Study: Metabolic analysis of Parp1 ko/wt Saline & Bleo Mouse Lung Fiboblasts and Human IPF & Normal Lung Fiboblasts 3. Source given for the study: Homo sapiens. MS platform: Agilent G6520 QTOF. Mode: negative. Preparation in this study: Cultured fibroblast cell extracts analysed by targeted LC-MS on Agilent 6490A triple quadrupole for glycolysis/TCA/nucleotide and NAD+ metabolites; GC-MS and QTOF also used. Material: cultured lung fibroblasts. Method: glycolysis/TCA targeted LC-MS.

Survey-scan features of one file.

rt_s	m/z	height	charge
178	245.077	2.9e3	-
181	285.100	2.2e3	-
184	425.159	6.5e3	1
185	319.118	1.1e4	1
185	388.154	3.5e3	1
185	461.135	1.9e3	1
187	279.038	3.9e3	1
188	355.094	2.6e3	-
192	865.501	3.8e4	1
192	867.514	3.0e4	1
192	869.529	1.4e4	1
193	841.501	3.4e4	1
193	843.514	2.4e4	1
193	846.534	5.0e3	1
195	839.486	6.9e3	1
196	845.529	1.0e4	-
196	815.485	5.3e3	1
197	819.516	6.0e4	1
197	817.500	2.9e4	1
197	821.530	2.5e4	1
197	805.500	2.3e3	1
198	795.516	2.7e4	1
198	464.310	1.7e3	-
199	793.501	2.0e4	1
200	791.486	1.1e4	1
200	489.277	2.4e3	-
202	243.062	4.2e3	-
202	743.486	3.6e3	1
202	462.298	2.9e3	-
203	767.511	5.1e3	1
204	771.516	1.6e4	1
204	480.308	1.5e4	1
204	769.501	7.8e3	1
204	473.281	5.5e3	1
206	500.277	5.5e3	1
207	478.292	8.6e3	1
207	335.225	6.2e3	1
208	465.303	5.4e3	1
208	436.282	3.8e3	-
208	130.067	2.4e3	-
209	421.225	1.5e5	1
209	321.209	7.5e3	1
209	351.220	1.9e3	-
210	285.100	2.3e3	-
212	337.206	3.1e3	-
212	452.277	2.5e3	1
212	381.231	1.8e3	-
213	307.194	4.6e3	-
215	773.532	5.4e4	1
215	745.500	1.2e4	-
215	429.078	2.5e3	-
215	450.262	1.8e3	-
216	323.189	5.3e3	1
216	761.533	3.2e3	1
216	759.517	2.5e3	-
217	293.178	2.5e4	1
217	775.545	2.4e4	1
217	367.216	3.7e3	1
218	747.517	8.7e4	1
218	746.505	6.1e3	-
219	353.201	4.7e3	1
219	151.058	2.2e3	-
220	280.165	4.1e3	-
220	733.502	2.5e3	-
220	397.225	2.3e3	-
221	719.485	8.3e3	1
221	309.173	7.2e3	-
222	279.163	2.7e4	1
223	250.144	3.1e3	-
224	339.199	2.5e4	1
227	265.147	8.3e4	1
227	381.372	2.6e3	-
227	465.290	2.4e3	-
227	341.200	2.0e3	-
230	325.183	4.6e4	1
230	367.356	1.9e3	-
233	277.148	1.8e3	-
234	339.324	1.9e3	-
235	248.972	1.0e4	-
236	311.167	4.6e4	1
239	143.034	1.8e3	-
242	237.116	5.8e3	1
242	359.294	3.3e3	-
242	263.131	2.0e3	-
242	212.089	2.0e3	-
244	217.029	2.0e4	-
244	297.152	1.6e4	1
244	367.105	2.3e3	-
246	311.293	4.5e3	1
246	357.278	2.6e3	1
246	261.059	2.1e3	-
246	101.024	1.9e3	-
247	113.023	4.4e3	-
247	355.275	1.8e3	-
250	134.046	3.2e3	-
250	355.270	2.2e3	-
252	89.024	7.0e3	-
253	332.267	5.1e3	-
253	309.279	5.1e3	1
253	181.070	3.7e3	-
